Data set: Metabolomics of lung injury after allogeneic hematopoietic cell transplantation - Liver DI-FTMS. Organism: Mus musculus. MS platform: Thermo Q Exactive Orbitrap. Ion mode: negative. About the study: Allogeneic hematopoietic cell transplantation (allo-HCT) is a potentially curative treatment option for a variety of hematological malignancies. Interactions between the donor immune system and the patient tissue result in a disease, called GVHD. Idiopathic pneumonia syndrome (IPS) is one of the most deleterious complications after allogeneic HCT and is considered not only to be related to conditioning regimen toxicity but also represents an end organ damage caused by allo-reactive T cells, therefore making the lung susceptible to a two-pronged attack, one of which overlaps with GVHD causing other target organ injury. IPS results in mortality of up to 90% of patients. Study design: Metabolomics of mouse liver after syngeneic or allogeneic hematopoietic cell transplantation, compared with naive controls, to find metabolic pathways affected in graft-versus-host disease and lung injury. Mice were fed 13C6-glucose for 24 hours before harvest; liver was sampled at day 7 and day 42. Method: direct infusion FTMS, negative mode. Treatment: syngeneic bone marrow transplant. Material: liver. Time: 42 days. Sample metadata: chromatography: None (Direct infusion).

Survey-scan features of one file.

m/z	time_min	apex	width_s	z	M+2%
850.584	1.06	2.2e5	43	-	-
202.079	1.15	5.5e6	43	-	-
853.594	1.15	9.0e4	97	-	-
769.550	1.33	1.9e5	27	-	-
826.584	1.69	1.9e5	70	-	-
920.849	1.69	9.3e4	199	-	-
854.597	1.69	8.5e4	27	-	-
173.442	1.69	8.3e4	59	-	-
849.590	1.69	7.4e4	32	-	-
769.550	1.78	1.8e5	38	-	-
918.836	1.78	6.6e4	140	-	-
1450.796	1.87	8.8e4	102	-	-
655.500	1.87	6.1e4	54	-	-
869.567	1.96	2.8e5	86	-	-
850.584	1.96	2.2e5	43	-	-
916.726	1.96	1.5e5	59	-	-
925.765	1.96	6.8e4	194	-	-
888.695	1.96	6.7e4	75	-	-
216.082	2.05	7.9e5	32	-	-
1252.820	2.05	5.9e5	199	-	-
1152.826	2.05	5.7e5	199	1	-
1286.822	2.05	3.2e5	199	-	-
786.853	2.05	2.0e5	194	-	-
742.540	2.05	1.7e5	48	-	-
1187.831	2.05	8.0e4	167	-	-
1385.807	2.05	7.5e4	32	-	-
1352.813	2.14	5.8e5	194	1	-
1052.832	2.14	5.3e5	194	1	-
952.838	2.14	4.0e5	189	1	-
1218.818	2.14	3.9e5	183	-	-
886.847	2.14	3.7e5	194	-	-
1118.824	2.14	3.0e5	189	-	-
1018.830	2.14	1.9e5	183	-	-
852.845	2.14	1.9e5	194	-	-
820.855	2.14	1.1e5	205	-	-
1585.795	2.14	1.1e5	194	-	-
1020.842	2.14	8.1e4	145	-	-
1387.819	2.14	7.2e4	54	-	-
986.840	2.23	4.2e5	205	-	-
1452.807	2.32	4.6e5	189	-	-
